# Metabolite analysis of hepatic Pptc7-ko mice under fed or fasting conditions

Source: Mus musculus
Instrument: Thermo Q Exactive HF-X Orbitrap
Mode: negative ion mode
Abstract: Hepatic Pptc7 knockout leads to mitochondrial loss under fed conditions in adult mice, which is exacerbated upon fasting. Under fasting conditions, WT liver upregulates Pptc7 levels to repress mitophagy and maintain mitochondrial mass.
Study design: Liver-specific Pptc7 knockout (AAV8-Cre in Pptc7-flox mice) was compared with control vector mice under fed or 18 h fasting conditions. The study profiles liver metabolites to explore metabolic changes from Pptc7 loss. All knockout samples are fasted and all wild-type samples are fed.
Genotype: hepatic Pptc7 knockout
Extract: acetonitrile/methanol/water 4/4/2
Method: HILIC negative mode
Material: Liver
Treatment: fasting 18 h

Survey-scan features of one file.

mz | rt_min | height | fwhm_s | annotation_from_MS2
220.064 | 11.43 | 8.6e6 | 4 | C8H14NO4S-
445.053 | 11.48 | 2.7e7 | 3 | Cdp-ethanolamine, C11H20N4O11P2 [M-H]-
235.953 | 11.48 | 2.2e7 | 12 |
313.931 | 11.48 | 1.8e7 | 11 |
292.891 | 11.48 | 1.5e7 | 13 |
370.868 | 11.48 | 1.4e7 | 12 |
232.979 | 11.48 | 1.3e7 | 19 |
310.902 | 11.49 | 1.7e7 | 13 |
172.957 | 11.50 | 7.7e7 | 20 |
154.947 | 11.50 | 1.3e7 | 20 |
252.485 | 11.50 | 1.0e7 | 4 |
94.980 | 11.51 | 1.7e7 | 51 |
173.957 | 11.51 | 8.1e6 | 19 |
146.965 | 11.51 | 6.6e6 | 10 |
440.028 | 11.55 | 3.6e7 | 4 |
194.905 | 11.55 | 2.4e7 | 2 |
289.033 | 11.55 | 1.2e7 | 4 |
546.075 | 11.55 | 6.5e6 | 3 |
535.084 | 11.56 | 3.4e7 | 4 |
322.044 | 11.56 | 2.4e7 | 4 |
166.974 | 11.56 | 9.8e6 | 4 |
244.952 | 11.56 | 6.8e6 | 2 |
362.051 | 11.57 | 1.8e8 | 4 |
96.969 | 11.59 | 3.2e8 | 7 |
78.958 | 11.59 | 1.2e8 | 9 |
176.935 | 11.59 | 2.2e7 | 4 |
194.946 | 11.60 | 5.6e7 | 4 |
254.913 | 11.60 | 2.6e7 | 8 |
178.972 | 11.60 | 9.4e6 | 10 |
216.928 | 11.60 | 8.4e6 | 4 |
196.894 | 11.60 | 8.0e6 | 9 |
236.902 | 11.60 | 6.4e6 | 8 |
275.125 | 11.61 | 8.6e6 | 4 |
314.880 | 11.62 | 2.5e7 | 8 |
374.846 | 11.62 | 1.5e7 | 8 |
434.813 | 11.62 | 6.6e6 | 7 |
316.116 | 11.66 | 5.8e7 | 4 |
242.080 | 11.66 | 5.5e7 | 4 | C7H17NO6P-
354.072 | 11.66 | 2.8e7 | 5 |
432.049 | 11.66 | 8.5e6 | 4 |
96.959 | 11.67 | 9.6e6 | 9 |
174.946 | 11.68 | 1.8e8 | 10 |
191.019 | 11.68 | 2.8e7 | 12 | Citric acid, C6H8O7 [M-H]-
175.946 | 11.68 | 8.7e6 | 10 |
252.924 | 11.69 | 9.9e7 | 9 |
234.913 | 11.69 | 6.8e7 | 10 |
253.923 | 11.69 | 9.6e6 | 8 |
348.912 | 11.69 | 7.6e6 | 7 |
294.880 | 11.69 | 7.4e6 | 8 |
235.913 | 11.69 | 6.8e6 | 8 |
254.921 | 11.69 | 6.4e6 | 10 |
312.891 | 11.70 | 3.4e7 | 8 |
330.901 | 11.70 | 2.6e7 | 8 |
194.905 | 11.71 | 2.1e7 | 6 |
390.868 | 11.71 | 8.9e6 | 8 |
408.879 | 11.71 | 8.3e6 | 8 |
189.051 | 11.72 | 1.0e7 | 3 |
235.953 | 11.73 | 1.4e7 | 3 |
310.902 | 11.73 | 1.0e7 | 6 |
292.891 | 11.73 | 9.0e6 | 6 |
370.868 | 11.73 | 6.2e6 | 5 |
313.931 | 11.74 | 9.6e6 | 3 |
230.529 | 11.75 | 1.2e7 | 5 |
146.965 | 11.76 | 1.6e7 | 3 |
305.069 | 11.82 | 4.8e7 | 3 |
611.145 | 11.82 | 1.7e7 | 4 |
649.101 | 11.82 | 1.2e7 | 4 |
324.046 | 11.83 | 2.3e7 | 3 |
343.024 | 11.83 | 1.3e7 | 3 |
154.061 | 11.83 | 1.2e7 | 5 | C6H9N3O2 [M-H]-
352.945 | 11.93 | 6.2e7 | 7 |
254.968 | 11.93 | 3.9e7 | 9 |
450.922 | 11.93 | 3.7e7 | 6 |
548.899 | 11.93 | 1.2e7 | 6 |
156.990 | 11.94 | 7.5e8 | 12 |
434.948 | 11.94 | 8.7e6 | 10 |
142.974 | 11.94 | 6.7e6 | 11 |
336.971 | 11.97 | 1.1e7 | 14 |
238.994 | 12.08 | 1.4e7 | 11 |
320.997 | 12.09 | 1.5e7 | 8 |
223.019 | 12.13 | 5.7e7 | 8 |
305.023 | 12.13 | 3.1e7 | 7 |
387.026 | 12.13 | 1.4e7 | 5 |
403.000 | 12.13 | 8.4e6 | 7 |
141.016 | 12.15 | 6.8e8 | 11 |
124.001 | 12.15 | 6.4e6 | 10 |
127.000 | 12.16 | 6.5e6 | 11 |
146.965 | 12.22 | 5.4e7 | 61 |
312.060 | 12.61 | 1.6e7 | 4 |
140.011 | 12.85 | 4.7e7 | 4 |
78.958 | 12.85 | 1.4e7 | 4 |
217.989 | 12.85 | 6.5e6 | 4 |
242.079 | 14.25 | 1.4e7 | 7 | C7H17NO6P-
168.042 | 14.25 | 9.7e6 | 7 | C4H11NO4P-
430.835 | 15.27 | 1.6e7 | 396 |
294.888 | 15.27 | 6.9e6 | 443 |
154.947 | 15.28 | 2.7e7 | 540 |
313.931 | 15.28 | 2.3e7 | 534 |
232.924 | 16.25 | 1.3e8 | 509 |
174.954 | 16.25 | 1.3e7 | 537 |
371.868 | 16.25 | 1.2e7 | 418 |
173.957 | 16.61 | 1.9e7 | 535 |
292.891 | 16.62 | 5.0e7 | 491 |
370.868 | 16.62 | 4.9e7 | 472 |
508.812 | 16.62 | 1.1e7 | 356 |
391.908 | 16.62 | 1.1e7 | 500 |
293.891 | 16.62 | 9.8e6 | 486 |
372.865 | 16.62 | 8.7e6 | 418 |
286.912 | 16.62 | 6.4e6 | 483 |
172.957 | 16.75 | 1.8e8 | 534 |
234.921 | 16.75 | 1.3e7 | 506 |
232.978 | 17.04 | 3.3e7 | 499 |
235.953 | 17.04 | 2.0e7 | 552 |
233.924 | 17.10 | 1.9e7 | 506 |
145.097 | 17.27 | 1.1e7 | 8 |
131.082 | 17.27 | 8.2e6 | 8 |
310.902 | 17.53 | 6.4e7 | 486 |
292.946 | 17.53 | 1.8e7 | 497 |
311.901 | 17.74 | 1.3e7 | 482 |
312.898 | 17.74 | 8.9e6 | 459 |
156.998 | 17.74 | 7.7e6 | 551 |
550.769 | 17.74 | 6.2e6 | 308 |
208.934 | 18.04 | 1.2e7 | 488 |
155.001 | 18.07 | 2.1e8 | 549 |
156.000 | 18.46 | 1.1e7 | 543 |
94.980 | 20.04 | 3.3e7 | 540 |
232.978 | 22.11 | 8.5e6 | 56 |
154.947 | 22.12 | 1.6e7 | 56 |
370.868 | 22.12 | 7.5e7 | 20 |
172.957 | 22.12 | 6.7e7 | 56 |
430.835 | 22.12 | 1.4e7 | 17 |
274.880 | 22.12 | 7.5e6 | 23 |
173.957 | 22.12 | 7.0e6 | 56 |
232.924 | 22.13 | 3.7e8 | 27 |
310.902 | 22.13 | 2.2e8 | 23 |
292.891 | 22.13 | 2.0e8 | 24 |
292.946 | 22.13 | 6.0e7 | 26 |
233.924 | 22.13 | 5.8e7 | 27 |
311.901 | 22.13 | 4.5e7 | 23 |
234.921 | 22.13 | 4.1e7 | 24 |
293.891 | 22.13 | 4.0e7 | 24 |
312.898 | 22.13 | 3.3e7 | 20 |
294.888 | 22.13 | 2.8e7 | 23 |
434.861 | 22.13 | 1.6e7 | 57 |
293.945 | 22.13 | 8.8e6 | 23 |
352.858 | 22.13 | 8.7e6 | 20 |
294.942 | 22.13 | 6.3e6 | 24 |
82.953 | 22.23 | 1.2e7 | 56 |
112.985 | 22.23 | 6.6e6 | 68 |
255.233 | 22.28 | 3.6e7 | 79 |
283.264 | 22.33 | 2.0e7 | 63 |
116.928 | 22.77 | 7.0e6 | 55 |
143.990 | 22.89 | 8.6e6 | 43 |
146.965 | 22.89 | 6.9e7 | 109 |
314.928 | 22.99 | 1.2e7 | 47 |
374.894 | 22.99 | 7.8e6 | 57 |
